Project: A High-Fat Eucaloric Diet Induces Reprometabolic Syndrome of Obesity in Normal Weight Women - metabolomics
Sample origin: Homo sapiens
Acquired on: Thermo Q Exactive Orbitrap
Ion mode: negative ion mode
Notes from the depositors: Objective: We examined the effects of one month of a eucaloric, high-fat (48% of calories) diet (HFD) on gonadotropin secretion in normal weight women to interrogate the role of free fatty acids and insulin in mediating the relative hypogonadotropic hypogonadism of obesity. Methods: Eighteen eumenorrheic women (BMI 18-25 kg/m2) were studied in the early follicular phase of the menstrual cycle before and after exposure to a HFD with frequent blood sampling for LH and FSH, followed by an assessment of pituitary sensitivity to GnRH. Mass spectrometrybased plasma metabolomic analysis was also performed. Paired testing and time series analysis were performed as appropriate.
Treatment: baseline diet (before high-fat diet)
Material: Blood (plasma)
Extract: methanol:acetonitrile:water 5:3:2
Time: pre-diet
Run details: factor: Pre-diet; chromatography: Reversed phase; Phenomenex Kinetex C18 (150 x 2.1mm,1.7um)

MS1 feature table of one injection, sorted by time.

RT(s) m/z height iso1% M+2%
134 242.184 5.8e4 - -
134 614.359 5.5e4 - -
134 123.030 4.6e4 - -
135 353.209 1.3e5 - -
135 531.249 1.1e5 - -
135 579.412 1.0e5 - -
135 406.308 7.9e4 - -
135 129.975 6.7e4 - -
135 381.196 6.1e4 - -
135 450.297 6.0e4 - -
135 717.528 5.7e4 - -
135 237.150 3.2e5 - -
135 255.197 1.9e5 - -
135 293.213 1.2e5 - -
135 343.171 5.9e4 - -
135 295.228 2.8e5 - -
135 221.154 1.4e5 - -
135 267.197 8.8e4 - -
136 405.305 3.3e5 - -
136 404.292 1.7e5 - -
136 867.591 8.2e4 - -
136 617.483 7.8e4 - -
136 343.268 7.3e4 - -
136 375.319 6.5e4 - -
136 340.204 5.3e4 - -
136 817.580 4.9e4 - -
136 449.295 2.0e5 - -
136 611.406 1.6e5 51 -
136 253.181 6.9e4 - -
136 126.030 5.3e4 - -
136 795.575 5.1e4 - -
136 243.197 2.5e5 - -
136 116.931 7.1e4 - -
137 110.043 2.0e5 - -
137 111.055 2.0e5 - -
137 119.035 1.9e5 - -
137 222.078 9.7e4 - -
137 169.061 7.6e4 - -
137 185.046 7.1e4 - -
137 244.084 5.9e4 - -
137 94.040 3.1e5 - -
137 81.044 3.0e5 - -
137 112.050 2.2e5 - -
137 110.071 1.5e5 - -
137 390.277 1.3e5 - -
137 163.098 1.1e5 - -
137 94.028 1.0e5 - -
137 431.319 9.5e4 - -
137 158.035 9.5e4 - -
137 148.087 9.4e4 - -
137 147.055 8.8e4 - -
137 147.075 8.6e4 - -
137 195.067 8.5e4 - -
137 231.089 8.3e4 - -
137 168.077 7.7e4 - -
137 137.054 7.6e4 - -
137 215.094 7.6e4 - -
137 77.013 7.2e4 - -
137 84.020 6.1e4 - -
137 119.048 5.8e4 - -
138 429.301 1.2e5 - -
138 724.530 6.7e4 - -
138 265.121 6.3e4 - -
138 247.170 1.7e5 - -
138 149.009 2.3e5 - -
138 106.036 1.7e5 - -
138 427.182 1.3e5 - -
138 217.084 8.9e4 - -
138 226.073 8.6e4 - -
138 305.127 7.8e4 - -
138 164.057 6.8e4 - -
138 270.111 6.7e4 - -
138 125.071 6.3e4 - -
138 146.965 6.0e4 - -
139 387.098 1.4e5 - -
139 433.103 1.3e5 - -
139 389.331 1.0e5 - -
139 450.297 6.7e4 - -
139 343.171 6.3e4 - -
139 341.174 2.0e5 - -
139 456.271 1.4e5 - -
139 367.225 1.1e5 - -
139 842.587 8.7e4 - -
139 785.671 8.1e4 - -
139 885.551 6.5e4 - -
139 160.934 6.0e4 - -
139 307.195 2.0e5 - -
139 116.924 7.8e4 - -
139 339.254 6.8e4 - -
139 115.919 5.8e4 - -
140 617.483 7.3e4 - -
140 451.292 5.7e4 - -
140 522.391 4.4e4 - -
140 467.233 2.8e5 - -
140 513.238 1.0e5 - -
140 122.032 6.4e4 - -
140 688.582 6.3e4 - -
140 551.363 5.7e4 - -
140 439.256 5.3e4 - -
140 453.238 4.3e4 - -
